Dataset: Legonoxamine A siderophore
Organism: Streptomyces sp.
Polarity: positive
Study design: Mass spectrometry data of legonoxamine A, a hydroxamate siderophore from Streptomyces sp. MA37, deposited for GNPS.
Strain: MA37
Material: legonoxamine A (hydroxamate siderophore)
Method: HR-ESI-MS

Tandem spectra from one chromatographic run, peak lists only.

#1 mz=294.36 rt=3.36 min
strong (>30%): 196.64 202.04 221.22 294.34
medium (5-30%): 73.59 83.00 87.39 196.55 196.72
weak (<5%): 81.02 100.04 141.75 175.26 181.04

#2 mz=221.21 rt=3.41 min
strong (>30%): 196.64 202.04 221.21
medium (5-30%): 73.58 73.59 83.00 87.39 87.42 196.56 196.59 196.69 196.72 201.95 202.12

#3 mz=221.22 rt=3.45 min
strong (>30%): 196.64 202.04 221.21
medium (5-30%): 73.59 83.00 87.39 196.55 196.72
weak (<5%): 80.55 81.53 83.33 183.52 192.11 196.78

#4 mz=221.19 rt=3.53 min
strong (>30%): 196.64 202.04 221.19
medium (5-30%): 73.59 83.00 87.39 196.56 196.59 196.69 196.72 201.96 202.12
weak (<5%): 87.37 196.61

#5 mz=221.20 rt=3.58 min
strong (>30%): 196.64 202.04 221.19
medium (5-30%): 73.59 83.00 87.39 196.56 196.72 201.96 202.12
weak (<5%): 54.09 64.16 174.96 183.44

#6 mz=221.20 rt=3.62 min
strong (>30%): 196.64 202.04 221.21
medium (5-30%): 73.59 83.00 87.39 196.55 196.72
weak (<5%): 111.62 129.89 130.19 183.29 201.88 214.56

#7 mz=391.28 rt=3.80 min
strong (>30%): 196.64 202.04 221.21 294.34
medium (5-30%): 149.02 196.54 196.56 196.59 196.72 201.96 202.13 332.01
weak (<5%): 196.61 196.69

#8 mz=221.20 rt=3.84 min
strong (>30%): 196.64 202.04 221.19
medium (5-30%): 73.57 73.57 83.01 87.40 196.56 196.59 196.69 196.72 201.96 202.13
weak (<5%): 196.61

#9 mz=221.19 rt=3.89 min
strong (>30%): 196.64 202.04 221.18
medium (5-30%): 73.58 83.00 87.39 196.56 196.59 196.72 201.96 202.13
weak (<5%): 73.58 196.65 196.68

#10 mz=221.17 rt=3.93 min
strong (>30%): 196.64 202.04 221.18
medium (5-30%): 73.58 83.00 87.39 196.56 196.59 196.72 201.96 202.13
weak (<5%): 73.59 196.61 196.69

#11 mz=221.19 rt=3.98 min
strong (>30%): 196.64 202.04 221.19
medium (5-30%): 73.59 83.00 87.40 196.56 196.72
weak (<5%): 75.13 77.89 89.91 94.97 128.70 182.83

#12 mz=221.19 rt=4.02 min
strong (>30%): 196.64 202.04 221.20
medium (5-30%): 73.59 83.01 87.40 183.48 196.56 196.72
weak (<5%): 50.04 163.87 165.44

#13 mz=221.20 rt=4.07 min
strong (>30%): 196.64 202.04 221.20
medium (5-30%): 73.58 73.59 83.01 87.40 196.56 196.59 196.69 196.72 201.96 202.12
weak (<5%): 196.51

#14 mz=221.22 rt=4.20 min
strong (>30%): 196.64 202.04 221.22
medium (5-30%): 73.59 83.01 87.40 196.56 196.59 196.72 201.96 202.12
weak (<5%): 73.59 183.47 221.18

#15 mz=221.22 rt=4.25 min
strong (>30%): 196.64 202.04 221.22
medium (5-30%): 73.59 83.01 87.40 196.56 196.72
weak (<5%): 68.47 101.76 145.93 176.16 177.18 202.40

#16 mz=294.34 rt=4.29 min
strong (>30%): 196.64 202.04 221.23 294.35
medium (5-30%): 73.59 83.01 87.39 196.56 196.59 196.68 196.72 201.96 202.13
weak (<5%): 196.51

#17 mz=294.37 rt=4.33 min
strong (>30%): 196.64 202.04 221.22 294.35
medium (5-30%): 73.59 83.01 87.40 196.56 196.72 201.96
weak (<5%): 102.94 140.48 183.45 268.14

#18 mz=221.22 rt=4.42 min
strong (>30%): 196.64 202.04 221.23
medium (5-30%): 73.59 73.60 83.01 87.40 196.56 196.59 196.69 196.72 201.95 202.12
weak (<5%): 87.42

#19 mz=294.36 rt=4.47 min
strong (>30%): 196.64 202.04 221.22 294.37
medium (5-30%): 73.59 87.39 196.56 196.59 196.69 196.72 201.96 202.13 294.33
weak (<5%): 83.01

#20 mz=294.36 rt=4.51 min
strong (>30%): 196.64 202.04 221.23 294.36
medium (5-30%): 73.59 83.01 87.39 196.56 196.72 202.13
weak (<5%): 140.09 158.41 176.45 183.44

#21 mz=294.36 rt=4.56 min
strong (>30%): 196.64 202.04 221.23 294.33
medium (5-30%): 73.58 87.40 196.56 196.59 196.69 196.72 201.96 202.13
weak (<5%): 87.42 196.61

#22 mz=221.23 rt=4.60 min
strong (>30%): 196.63 202.04 221.23
medium (5-30%): 73.59 83.01 87.39 196.55 196.59 196.68 196.71 201.96 202.13
weak (<5%): 87.37 196.54

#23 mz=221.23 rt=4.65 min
strong (>30%): 196.64 202.04 221.23
medium (5-30%): 73.59 73.60 83.01 87.39 196.56 196.59 196.67 196.69 196.72 201.96 202.12

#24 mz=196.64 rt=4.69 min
strong (>30%): 55.31 73.59 196.64
medium (5-30%): 73.60 83.01 87.37 87.40 196.56 196.59 196.69 196.72 196.74 196.77 196.80

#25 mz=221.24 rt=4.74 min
strong (>30%): 196.64 202.05 221.23
medium (5-30%): 73.59 83.01 87.39 196.56 196.59 196.68 196.72 201.96 202.13
weak (<5%): 73.59 73.60

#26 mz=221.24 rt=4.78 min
strong (>30%): 196.64 202.05 221.24
medium (5-30%): 73.59 83.01 87.39 196.72 201.96
weak (<5%): 70.17 128.14 138.01 150.91 183.44 183.94

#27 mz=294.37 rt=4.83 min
strong (>30%): 196.64 202.05 221.24 294.35
medium (5-30%): 73.59 83.01 87.40 196.56 196.59 196.69 196.72 201.96 202.13 294.29

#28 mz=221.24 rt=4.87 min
strong (>30%): 196.63 202.05 221.24
medium (5-30%): 73.59 83.01 87.39 196.56 196.59 196.68 196.71 201.96 202.13
weak (<5%): 73.60 196.66

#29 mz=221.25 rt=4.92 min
strong (>30%): 196.64 202.05 221.24
medium (5-30%): 73.59 87.39 196.56 196.72
weak (<5%): 77.41 82.55 83.01 87.53 143.28 160.11 204.86

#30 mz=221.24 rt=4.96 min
strong (>30%): 196.64 202.04 221.24
medium (5-30%): 73.58 83.01 87.39 196.56 196.72 201.96 202.13
weak (<5%): 61.42 87.37 140.42 183.23
